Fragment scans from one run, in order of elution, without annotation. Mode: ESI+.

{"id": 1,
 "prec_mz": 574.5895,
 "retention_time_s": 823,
 "mzs": [165.928, 254.085, 292.960, 408.898, 448.171, 458.026, 492.960, 501.128, 515.209, 527.217, 528.522, 530.184, 537.147, 538.353, 547.273, 555.266, 556.438, 557.440],
 "intensities": [20, 30, 25, 22, 24, 64, 23, 44, 20, 28, 20, 20, 25, 73, 26, 30, 100, 72]}

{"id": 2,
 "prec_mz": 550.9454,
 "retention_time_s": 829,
 "mzs": [284.981, 296.285, 298.179, 299.156, 300.180, 315.053, 319.945, 321.148, 327.022, 392.897, 419.022, 424.928, 442.022, 479.071, 490.995, 504.091, 532.462, 533.085],
 "intensities": [6, 11, 100, 20, 4, 3, 4, 5, 7, 5, 4, 4, 5, 10, 9, 5, 4, 8]}

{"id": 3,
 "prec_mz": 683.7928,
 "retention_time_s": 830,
 "mzs": [319.147, 341.072, 376.836, 413.084, 429.053, 473.084, 513.188, 549.309, 596.240, 638.320, 640.219, 651.280, 655.392, 656.437, 657.441, 666.906, 667.416, 668.384],
 "intensities": [16, 46, 18, 34, 21, 27, 16, 22, 17, 31, 20, 23, 58, 22, 17, 17, 100, 100]}

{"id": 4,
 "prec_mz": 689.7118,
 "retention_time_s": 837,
 "mzs": [235.022, 323.022, 336.007, 349.968, 351.094, 353.928, 419.178, 426.959, 463.004, 503.179, 533.221, 563.131, 577.122, 583.741, 607.128, 609.243, 661.429, 671.326],
 "intensities": [24, 54, 47, 100, 21, 38, 20, 31, 33, 61, 20, 51, 42, 34, 33, 32, 27, 23]}

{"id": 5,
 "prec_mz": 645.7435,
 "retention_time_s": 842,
 "mzs": [180.865, 309.119, 346.084, 354.865, 367.053, 377.209, 414.961, 416.962, 515.334, 527.209, 528.429, 544.117, 563.239, 565.254, 566.053, 600.553, 627.483, 628.116],
 "intensities": [53, 69, 89, 47, 55, 54, 43, 82, 48, 46, 69, 100, 45, 71, 44, 68, 67, 45]}

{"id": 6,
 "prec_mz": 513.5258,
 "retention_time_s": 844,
 "mzs": [171.079, 285.052, 295.053, 326.982, 346.209, 351.928, 360.085, 372.928, 412.927, 422.335, 443.987, 447.240, 457.022, 485.052, 494.304, 495.339, 496.076, 511.443],
 "intensities": [6, 15, 100, 56, 14, 20, 43, 37, 26, 15, 9, 15, 27, 13, 29, 97, 89, 32]}

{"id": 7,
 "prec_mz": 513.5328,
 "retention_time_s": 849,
 "mzs": [210.209, 216.115, 221.866, 228.048, 233.115, 241.740, 282.956, 323.209, 346.084, 360.960, 395.990, 427.208, 467.093, 472.147, 495.192, 496.270, 511.178],
 "intensities": [9, 29, 34, 5, 9, 18, 4, 16, 27, 72, 26, 8, 24, 16, 100, 36, 47]}

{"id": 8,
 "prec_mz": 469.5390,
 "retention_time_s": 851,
 "mzs": [148.923, 175.167, 176.866, 191.116, 213.892, 258.291, 270.986, 272.897, 286.928, 294.741, 299.298, 313.272, 363.205, 378.199, 427.021, 450.870, 451.184, 467.178],
 "intensities": [12, 4, 53, 73, 9, 3, 9, 73, 100, 14, 6, 48, 6, 3, 18, 81, 85, 42]}

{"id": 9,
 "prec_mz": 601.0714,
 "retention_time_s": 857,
 "mzs": [264.771, 399.178, 412.959, 415.337, 459.099, 490.305, 502.271, 505.283, 506.072, 517.334, 527.584, 529.303, 533.053, 539.929, 554.303, 582.483, 584.085, 599.385],
 "intensities": [20, 27, 35, 26, 25, 30, 22, 29, 23, 31, 25, 41, 24, 43, 58, 26, 28, 100]}

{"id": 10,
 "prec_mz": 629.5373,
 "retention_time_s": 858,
 "mzs": [236.897, 318.927, 325.927, 330.834, 332.085, 375.179, 391.116, 414.960, 481.303, 546.147, 547.022, 552.428, 569.336, 570.375, 571.307, 582.660, 611.210, 611.435],
 "intensities": [4, 3, 3, 8, 6, 8, 9, 5, 11, 5, 9, 8, 100, 49, 19, 6, 4, 3]}

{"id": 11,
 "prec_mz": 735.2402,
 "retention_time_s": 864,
 "mzs": [385.126, 386.140, 501.063, 502.103, 518.234, 519.103, 520.020, 520.198, 520.438, 534.174, 547.210, 589.522, 637.370, 645.428, 654.263, 655.268, 733.318, 733.507],
 "intensities": [13, 17, 25, 72, 12, 14, 11, 28, 14, 17, 13, 13, 21, 14, 100, 24, 12, 13]}

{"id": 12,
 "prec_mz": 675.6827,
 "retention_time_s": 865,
 "mzs": [210.834, 388.915, 418.942, 447.084, 452.084, 462.928, 490.027, 503.118, 512.146, 535.397, 541.134, 549.190, 551.963, 555.188, 563.161, 593.201, 607.335, 616.389],
 "intensities": [78, 39, 100, 82, 59, 50, 34, 70, 32, 29, 49, 97, 30, 54, 90, 38, 55, 35]}

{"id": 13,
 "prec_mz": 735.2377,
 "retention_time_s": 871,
 "mzs": [395.678, 405.962, 431.053, 451.991, 603.240, 629.240, 647.312, 650.147, 654.314, 667.459, 674.178, 676.241, 677.272, 689.523, 701.147, 703.459, 704.459, 733.419],
 "intensities": [25, 10, 13, 11, 8, 7, 11, 12, 100, 7, 11, 25, 7, 9, 10, 10, 10, 66]}

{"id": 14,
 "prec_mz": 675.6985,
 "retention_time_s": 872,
 "mzs": [293.147, 336.032, 349.942, 354.868, 372.367, 389.959, 448.991, 450.930, 488.836, 555.120, 555.324, 556.220, 563.045, 564.297, 573.178, 615.584, 621.365, 658.460],
 "intensities": [22, 100, 25, 62, 21, 31, 30, 30, 40, 50, 49, 57, 43, 21, 43, 21, 22, 21]}

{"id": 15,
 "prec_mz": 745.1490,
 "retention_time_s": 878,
 "mzs": [486.152, 538.928, 552.306, 607.226, 607.512, 608.289, 609.312, 613.397, 663.375, 664.332, 665.360, 665.788, 675.262, 675.420, 676.279, 685.397, 743.277, 743.465],
 "intensities": [4, 4, 4, 14, 5, 20, 6, 4, 100, 83, 26, 3, 7, 4, 15, 2, 4, 2]}

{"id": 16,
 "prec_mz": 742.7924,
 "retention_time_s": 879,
 "mzs": [551.197, 552.167, 607.254, 608.332, 663.351, 664.350, 665.385, 685.254],
 "intensities": [2, 1, 13, 7, 100, 48, 1, 1]}

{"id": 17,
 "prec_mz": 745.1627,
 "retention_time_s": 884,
 "mzs": [530.303, 551.140, 607.238, 608.306, 609.280, 661.991, 662.727, 663.367, 663.949, 664.380, 665.348, 666.339, 667.091, 667.834, 675.312, 740.525, 741.458, 742.303],
 "intensities": [2, 2, 5, 8, 1, 1, 2, 100, 5, 53, 23, 3, 1, 2, 4, 1, 5, 1]}

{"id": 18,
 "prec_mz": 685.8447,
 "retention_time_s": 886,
 "mzs": [269.991, 471.865, 472.245, 493.210, 515.193, 529.320, 531.272, 557.308, 598.054, 600.211, 632.741, 639.337, 640.071, 640.353, 649.178, 666.523, 667.277, 668.209],
 "intensities": [23, 15, 15, 30, 100, 57, 40, 32, 15, 33, 39, 18, 100, 53, 17, 31, 72, 21]}

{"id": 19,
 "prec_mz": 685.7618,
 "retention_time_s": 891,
 "mzs": [263.022, 300.960, 332.928, 370.991, 379.022, 388.991, 404.929, 515.053, 539.210, 551.990, 559.210, 598.206, 619.053, 640.343, 641.449, 642.242, 651.393, 668.275],
 "intensities": [20, 15, 25, 24, 21, 23, 29, 35, 14, 25, 30, 73, 16, 100, 30, 15, 25, 24]}

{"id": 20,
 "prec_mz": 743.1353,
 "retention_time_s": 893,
 "mzs": [463.052, 487.303, 498.022, 525.959, 526.181, 555.365, 607.283, 607.721, 608.249, 608.837, 609.132, 663.331, 663.473, 664.150, 664.420, 665.310, 675.276, 696.304],
 "intensities": [2, 4, 2, 5, 9, 2, 22, 4, 22, 3, 2, 100, 21, 22, 24, 7, 3, 2]}

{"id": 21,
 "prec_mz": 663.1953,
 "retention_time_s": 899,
 "mzs": [311.053, 335.863, 338.147, 349.898, 378.147, 399.118, 463.158, 494.908, 495.972, 549.183, 551.186, 552.081, 580.118, 603.154, 607.312, 608.263, 617.869, 661.395],
 "intensities": [12, 25, 19, 13, 11, 23, 16, 40, 16, 34, 64, 10, 18, 14, 100, 51, 13, 43]}

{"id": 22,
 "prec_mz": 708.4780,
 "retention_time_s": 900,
 "mzs": [385.181, 387.053, 508.147, 525.242, 587.102, 587.273, 607.241, 608.396, 609.025, 626.277, 639.180, 641.464, 648.178, 662.727, 663.306, 664.379, 692.397, 706.458],
 "intensities": [4, 5, 6, 5, 13, 8, 23, 22, 8, 14, 9, 45, 6, 9, 100, 24, 8, 6]}

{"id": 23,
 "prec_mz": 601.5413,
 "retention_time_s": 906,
 "mzs": [247.178, 266.116, 311.115, 319.334, 335.241, 346.803, 377.303, 419.177, 429.302, 485.210, 518.841, 525.242, 527.178, 527.483, 540.428, 542.116, 583.241, 584.282],
 "intensities": [38, 14, 100, 25, 24, 31, 48, 17, 11, 36, 56, 20, 59, 48, 40, 53, 79, 52]}

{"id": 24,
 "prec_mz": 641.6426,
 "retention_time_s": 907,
 "mzs": [251.777, 274.834, 303.195, 319.803, 341.939, 358.977, 361.208, 397.085, 398.084, 499.210, 549.991, 551.272, 554.122, 563.427, 579.271, 610.148, 624.114, 625.458],
 "intensities": [72, 42, 80, 43, 69, 100, 19, 23, 34, 47, 46, 91, 53, 21, 29, 52, 28, 19]}

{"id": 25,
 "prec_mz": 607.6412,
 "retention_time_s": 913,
 "mzs": [324.082, 369.928, 396.963, 493.145, 494.132, 505.184, 517.053, 520.243, 520.651, 521.202, 522.201, 523.178, 539.128, 540.159, 589.289, 590.305, 591.348, 604.878],
 "intensities": [2, 2, 2, 2, 1, 3, 2, 3, 2, 55, 24, 8, 4, 3, 100, 30, 12, 2]}

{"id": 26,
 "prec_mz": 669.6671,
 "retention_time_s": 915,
 "mzs": [242.991, 302.928, 343.053, 375.960, 396.991, 420.272, 434.867, 464.084, 465.067, 465.974, 466.993, 510.085, 511.303, 513.178, 527.084, 558.220, 582.210, 609.399],
 "intensities": [10, 8, 8, 6, 11, 6, 4, 6, 100, 26, 4, 5, 8, 9, 14, 7, 6, 4]}

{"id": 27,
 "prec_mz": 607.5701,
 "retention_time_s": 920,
 "mzs": [226.943, 324.075, 377.987, 439.805, 520.336, 521.227, 521.452, 522.203, 526.984, 539.192, 543.926, 545.325, 589.272, 590.293, 591.273, 604.872, 605.094, 605.365],
 "intensities": [11, 14, 10, 25, 17, 49, 15, 36, 15, 25, 11, 21, 100, 55, 28, 12, 16, 11]}

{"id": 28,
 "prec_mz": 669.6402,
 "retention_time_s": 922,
 "mzs": [247.147, 297.177, 364.898, 403.178, 419.053, 433.147, 434.967, 443.210, 465.040, 476.272, 542.584, 557.210, 587.366, 600.085, 608.303, 633.241, 654.147, 660.088],
 "intensities": [28, 20, 25, 47, 58, 21, 100, 22, 47, 64, 97, 87, 29, 33, 55, 52, 73, 69]}

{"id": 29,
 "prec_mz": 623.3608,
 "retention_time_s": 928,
 "mzs": [330.928, 341.053, 348.896, 372.959, 419.084, 424.928, 437.991, 453.085, 482.240, 501.178, 510.303, 521.209, 555.210, 578.990, 589.366, 596.461, 605.236, 621.370],
 "intensities": [13, 7, 8, 5, 5, 15, 11, 9, 6, 15, 15, 9, 7, 10, 13, 12, 17, 100]}

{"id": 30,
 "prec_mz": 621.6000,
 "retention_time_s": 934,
 "mzs": [208.835, 214.833, 270.990, 277.021, 366.960, 370.928, 381.053, 394.021, 408.897, 464.085, 490.990, 498.993, 520.177, 539.329, 540.022, 576.211, 603.053, 603.430],
 "intensities": [40, 14, 24, 26, 15, 27, 29, 12, 37, 23, 14, 64, 17, 100, 41, 20, 19, 36]}

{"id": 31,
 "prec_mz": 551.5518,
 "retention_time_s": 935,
 "mzs": [170.144, 193.209, 198.928, 282.928, 296.241, 297.003, 298.204, 313.022, 329.210, 468.834, 480.272, 507.249, 509.147, 519.428, 522.021, 532.550, 534.271, 549.460],
 "intensities": [16, 35, 10, 17, 10, 11, 100, 43, 26, 14, 21, 45, 25, 16, 10, 23, 23, 15]}

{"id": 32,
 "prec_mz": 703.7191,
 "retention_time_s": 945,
 "mzs": [263.044, 264.084, 349.809, 350.961, 377.022, 418.965, 419.830, 435.166, 569.305, 570.324, 571.271, 575.334, 603.834, 621.303, 623.147, 635.169, 635.588, 637.335],
 "intensities": [14, 19, 13, 21, 13, 100, 15, 17, 97, 35, 12, 16, 12, 15, 15, 18, 14, 19]}

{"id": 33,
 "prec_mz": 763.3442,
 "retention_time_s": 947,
 "mzs": [327.991, 546.212, 556.428, 560.178, 618.242, 622.365, 643.242, 663.359, 678.303, 680.023, 681.329, 681.658, 681.933, 682.387, 683.441, 684.368, 689.278, 752.397],
 "intensities": [5, 10, 5, 7, 10, 6, 8, 6, 7, 8, 25, 9, 20, 100, 26, 8, 6, 6]}

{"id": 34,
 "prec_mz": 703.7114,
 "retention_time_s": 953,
 "mzs": [231.772, 363.865, 459.116, 491.178, 503.053, 537.053, 569.090, 570.343, 577.115, 604.054, 616.304, 621.322, 622.334, 623.318, 656.524, 666.530, 687.291, 688.333],
 "intensities": [16, 16, 11, 22, 44, 36, 22, 100, 18, 56, 51, 48, 49, 44, 15, 26, 15, 14]}

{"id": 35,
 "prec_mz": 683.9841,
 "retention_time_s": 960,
 "mzs": [271.169, 429.991, 447.230, 452.524, 458.116, 458.664, 481.024, 496.178, 525.647, 547.242, 553.303, 597.334, 621.554, 623.393, 624.500, 628.369, 668.400, 669.754],
 "intensities": [13, 8, 8, 8, 8, 9, 14, 8, 9, 8, 22, 17, 17, 100, 33, 8, 16, 14]}

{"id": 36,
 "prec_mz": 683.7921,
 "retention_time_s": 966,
 "mzs": [232.960, 271.016, 390.868, 421.053, 427.006, 502.334, 531.085, 557.124, 597.232, 599.209, 602.094, 602.897, 611.502, 623.334, 623.624, 638.366, 640.212, 667.369],
 "intensities": [52, 100, 27, 12, 18, 24, 47, 19, 16, 28, 26, 30, 8, 17, 11, 32, 9, 71]}

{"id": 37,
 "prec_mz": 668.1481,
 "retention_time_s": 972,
 "mzs": [463.053, 464.210, 495.147, 557.124, 559.303, 586.248, 586.371, 586.634, 587.302, 588.293, 588.731, 589.232, 607.424, 608.334, 621.459, 637.115, 651.499, 666.460],
 "intensities": [3, 3, 3, 5, 3, 13, 4, 3, 100, 26, 4, 7, 5, 4, 4, 3, 6, 3]}

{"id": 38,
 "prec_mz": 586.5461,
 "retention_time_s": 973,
 "mzs": [206.991, 257.803, 288.116, 306.053, 335.928, 370.960, 471.053, 472.084, 474.050, 475.095, 475.959, 482.872, 530.280, 531.279, 532.209, 541.364, 568.376, 570.365],
 "intensities": [17, 13, 13, 7, 8, 7, 30, 12, 38, 55, 13, 21, 100, 53, 6, 7, 21, 18]}

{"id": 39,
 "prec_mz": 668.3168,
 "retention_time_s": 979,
 "mzs": [315.022, 326.866, 395.147, 418.838, 435.029, 465.884, 532.115, 547.178, 557.334, 587.148, 587.462, 590.304, 623.261, 633.493, 635.304, 650.616, 666.303, 666.514],
 "intensities": [39, 64, 59, 100, 76, 25, 29, 41, 25, 26, 44, 49, 56, 31, 25, 31, 54, 24]}

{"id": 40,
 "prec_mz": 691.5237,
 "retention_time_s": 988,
 "mzs": [349.897, 443.053, 523.194, 559.398, 567.459, 571.309, 572.288, 573.240, 577.183, 578.301, 602.397, 603.206, 605.084, 611.713, 620.928, 632.362, 635.085, 689.501],
 "intensities": [4, 5, 8, 5, 3, 100, 38, 4, 23, 9, 3, 4, 3, 4, 3, 3, 4, 12]}

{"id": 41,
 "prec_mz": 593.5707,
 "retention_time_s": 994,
 "mzs": [311.210, 353.181, 380.239, 407.990, 414.991, 421.021, 433.022, 449.147, 482.210, 509.991, 510.431, 511.053, 512.179, 512.932, 565.083, 573.222, 574.396, 591.646],
 "intensities": [24, 49, 23, 72, 42, 49, 40, 65, 26, 100, 68, 48, 60, 37, 25, 70, 38, 36]}

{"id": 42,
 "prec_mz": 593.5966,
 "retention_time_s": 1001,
 "mzs": [250.928, 321.303, 338.928, 355.334, 393.272, 435.460, 439.053, 459.146, 466.053, 469.304, 479.240, 505.023, 509.146, 510.086, 511.258, 521.121, 575.553, 576.834],
 "intensities": [47, 31, 65, 20, 31, 38, 46, 21, 27, 72, 42, 25, 20, 36, 100, 56, 53, 52]}

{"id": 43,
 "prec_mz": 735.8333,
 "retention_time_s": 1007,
 "mzs": [292.930, 350.927, 454.992, 456.178, 519.022, 572.233, 615.294, 616.266, 617.415, 634.053, 651.772, 652.368, 654.142, 654.306, 655.221, 676.147, 678.333, 723.584],
 "intensities": [5, 4, 4, 5, 4, 4, 100, 39, 5, 5, 8, 4, 24, 16, 8, 4, 4, 4]}

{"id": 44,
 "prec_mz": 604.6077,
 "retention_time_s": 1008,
 "mzs": [423.809, 522.106, 522.958, 523.137, 524.025, 543.452, 544.247, 544.549, 545.099, 545.727, 546.183, 546.482, 548.907, 550.796, 581.800, 583.127, 602.794, 603.071],
 "intensities": [14, 52, 30, 25, 14, 36, 17, 20, 20, 26, 21, 16, 13, 15, 16, 18, 85, 100]}

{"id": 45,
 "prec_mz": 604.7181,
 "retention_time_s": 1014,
 "mzs": [504.963, 521.987, 523.015, 524.137, 541.927, 542.255, 542.924, 543.903, 545.516, 546.182, 546.844, 547.207, 547.654, 549.545, 551.183, 602.024, 602.772, 603.152],
 "intensities": [13, 36, 30, 32, 24, 12, 13, 37, 13, 33, 16, 21, 13, 12, 16, 19, 100, 52]}

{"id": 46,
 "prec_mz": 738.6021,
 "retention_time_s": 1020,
 "mzs": [276.088, 297.022, 367.087, 393.897, 396.222, 450.134, 540.398, 558.327, 558.518, 559.334, 560.435, 576.432, 577.353, 599.334, 604.834, 617.277, 655.149, 655.301],
 "intensities": [59, 31, 29, 33, 46, 32, 30, 68, 100, 53, 33, 80, 35, 32, 36, 34, 40, 37]}

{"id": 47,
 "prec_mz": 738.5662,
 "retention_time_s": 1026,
 "mzs": [259.075, 260.107, 276.067, 300.162, 301.162, 396.065, 456.101, 507.137, 558.385, 559.415, 560.359, 560.604, 561.442, 569.115, 576.321, 577.453, 655.008, 655.550],
 "intensities": [24, 6, 59, 16, 7, 16, 9, 9, 100, 34, 22, 16, 6, 6, 46, 17, 9, 6]}

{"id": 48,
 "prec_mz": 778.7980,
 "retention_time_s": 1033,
 "mzs": [327.272, 496.157, 497.192, 506.027, 551.272, 579.960, 598.618, 599.241, 637.709, 682.303, 695.416, 697.366, 742.366, 760.429, 761.647, 762.395, 768.244, 775.826],
 "intensities": [17, 100, 28, 31, 17, 17, 19, 23, 20, 18, 14, 21, 18, 25, 23, 24, 23, 20]}

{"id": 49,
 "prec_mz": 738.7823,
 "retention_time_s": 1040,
 "mzs": [259.009, 276.112, 276.932, 277.252, 300.111, 301.239, 340.086, 558.497, 559.430, 560.542, 561.194, 561.406, 576.288, 576.491, 577.208, 577.394, 599.502, 720.585],
 "intensities": [29, 48, 5, 9, 20, 6, 5, 100, 53, 35, 12, 13, 43, 8, 8, 15, 15, 13]}

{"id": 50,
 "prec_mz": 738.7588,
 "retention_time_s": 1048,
 "mzs": [259.065, 276.151, 277.102, 300.272, 474.306, 481.397, 483.110, 539.304, 546.398, 558.297, 558.530, 559.428, 560.484, 561.583, 576.300, 576.566, 577.180, 674.086],
 "intensities": [39, 61, 17, 19, 19, 16, 13, 25, 14, 82, 69, 100, 17, 20, 56, 13, 13, 15]}

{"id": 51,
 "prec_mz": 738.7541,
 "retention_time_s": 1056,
 "mzs": [276.165, 391.147, 396.076, 482.522, 539.334, 541.459, 558.337, 558.487, 559.178, 559.443, 559.647, 560.491, 576.223, 577.400, 599.179, 693.834, 694.335, 711.584],
 "intensities": [16, 20, 18, 14, 15, 22, 100, 19, 21, 17, 19, 12, 25, 20, 17, 14, 22, 28]}

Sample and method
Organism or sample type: Fungi
Acquired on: amaZon X
Preparation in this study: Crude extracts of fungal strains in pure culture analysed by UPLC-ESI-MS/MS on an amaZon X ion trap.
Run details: method: UPLC-ESI-MS/MS, amaZon X; setting: root endosphere isolate; material: crude extract of pure fungal culture
Data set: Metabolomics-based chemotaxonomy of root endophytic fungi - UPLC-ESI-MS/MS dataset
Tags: Endophytes, Fungi
